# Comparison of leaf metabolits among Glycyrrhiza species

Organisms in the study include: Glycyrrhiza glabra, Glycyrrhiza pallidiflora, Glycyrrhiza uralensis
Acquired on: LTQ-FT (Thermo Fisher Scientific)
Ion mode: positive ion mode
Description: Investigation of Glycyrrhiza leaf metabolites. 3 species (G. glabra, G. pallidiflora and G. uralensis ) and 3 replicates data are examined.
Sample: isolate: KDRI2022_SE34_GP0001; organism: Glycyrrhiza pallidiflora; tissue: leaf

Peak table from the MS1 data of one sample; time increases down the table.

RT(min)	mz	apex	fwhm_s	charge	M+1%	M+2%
23.09	317.121	2.2e4	6	-	-	-
23.09	417.103	2.0e4	6	-	-	-
23.12	235.181	9.9e4	7	-	-	-
23.12	271.188	2.3e4	7	-	-	-
23.14	345.138	5.5e4	7	-	-	-
23.14	579.161	3.2e4	19	1	29	-
23.14	765.186	2.2e4	22	-	-	-
23.20	579.127	5.6e4	22	1	26	-
23.20	922.278	5.5e4	14	1	58	16
23.20	376.160	5.3e4	9	1	16	-
23.20	381.116	4.6e4	15	1	17	-
23.20	707.216	3.4e4	12	1	29	-
23.20	702.261	2.6e4	12	1	44	-
23.23	411.060	2.0e4	14	-	-	-
23.27	349.086	4.2e4	18	1	15	-
23.27	346.081	3.2e4	10	-	-	-
23.27	430.171	2.9e4	10	-	-	-
23.30	345.138	7.8e4	11	1	10	-
23.30	344.126	7.3e4	18	1	23	-
23.30	349.081	5.9e4	18	1	16	-
23.30	344.131	4.9e4	16	-	-	-
23.30	691.155	3.4e4	15	1	29	-
23.30	390.175	2.2e4	6	-	-	-
23.32	308.001	7.1e4	27	-	-	-
23.32	670.235	6.6e4	15	1	37	-
23.32	675.190	6.4e4	13	1	29	-
23.32	735.175	2.4e4	11	-	-	-
23.34	380.032	7.3e4	28	1	19	-
23.34	945.265	3.3e4	9	1	48	-
23.34	716.277	2.8e4	9	-	-	-
23.34	935.382	2.4e4	16	1	63	-
23.34	469.354	2.3e4	28	-	-	-
23.34	1125.685	2.2e4	56	-	-	-
23.34	721.232	1.9e4	7	-	-	-
23.36	377.042	5.0e4	37	-	-	-
23.36	940.310	3.4e4	9	1	40	-
23.39	395.132	6.7e4	12	-	-	-
23.39	390.176	3.8e4	10	-	-	-
23.39	610.212	2.0e4	25	-	-	-
23.42	456.244	6.4e4	10	1	20	-
23.42	439.218	6.1e4	12	-	-	-
23.42	461.200	5.4e4	12	-	-	-
23.45	597.158	9.2e4	13	1	30	-
23.45	439.158	3.8e4	13	-	-	-
23.45	597.194	3.7e4	13	-	-	-
23.45	335.060	2.6e4	9	-	-	-
23.45	663.638	2.4e4	25	-	-	-
23.45	434.202	2.1e4	10	-	-	-
23.45	610.275	2.0e4	17	-	-	-
23.45	367.160	2.0e4	13	-	-	-
23.48	528.121	4.2e4	9	2	69	-
23.48	455.114	3.8e4	11	-	-	-
23.48	404.118	3.6e4	13	-	-	-
23.48	829.217	3.3e4	13	1	53	-
23.48	446.171	2.8e4	8	-	-	-
23.48	598.176	2.3e4	13	-	-	-
23.51	423.186	6.2e4	9	-	-	-
23.51	1005.250	4.2e4	11	1	41	-
23.55	335.060	4.2e4	19	2	46	-
23.55	445.155	3.3e4	14	-	-	-
23.55	669.113	2.9e4	25	-	-	-
23.55	440.087	2.7e4	9	-	-	-
23.55	445.163	2.6e4	14	-	-	-
23.55	386.160	2.4e4	9	-	-	-
23.55	307.102	2.4e4	9	-	-	-
23.55	271.060	2.1e4	9	-	-	-
23.55	795.160	2.0e4	21	-	-	-
23.57	611.161	7.9e4	11	1	33	-
23.57	409.074	6.4e4	19	1	28	-
23.57	309.998	5.4e4	83	1	15	46
23.57	404.119	5.3e4	14	-	-	-
23.57	387.092	4.1e4	19	-	-	-
23.57	443.095	2.7e4	23	-	-	-
23.57	405.176	2.7e4	9	-	-	-
23.57	528.103	2.5e4	12	2	50	-
23.57	440.200	2.3e4	12	-	-	-
23.60	423.076	3.1e4	19	-	-	-
23.60	663.137	2.8e4	27	-	-	-
23.60	371.168	2.2e4	12	-	-	-
23.60	803.225	2.1e4	14	-	-	-
23.63	879.167	2.3e4	21	-	-	-
23.63	329.157	2.1e4	10	-	-	-
23.66	455.102	6.7e4	13	1	19	-
23.66	681.135	2.6e4	10	-	-	-
23.66	455.123	2.0e4	15	-	-	-
23.66	307.994	2.0e4	284	-	-	-
23.69	433.129	8.0e4	15	-	-	-
23.69	889.197	6.3e4	27	-	-	-
23.69	216.564	3.1e4	12	-	-	-
23.71	884.241	2.3e4	31	-	-	-
23.74	433.594	3.0e4	23	2	65	-
23.74	521.113	2.4e4	9	-	-	-
23.74	433.607	2.2e4	27	2	81	-
23.77	377.041	4.4e4	21	-	-	-
23.77	376.035	4.3e4	178	-	-	-
23.77	890.200	3.9e4	27	1	29	-
23.77	373.104	3.6e4	13	1	28	-
23.77	1177.259	2.0e4	33	1	79	-
23.80	373.110	2.4e4	13	-	-	-
23.84	380.032	6.3e4	31	-	-	-
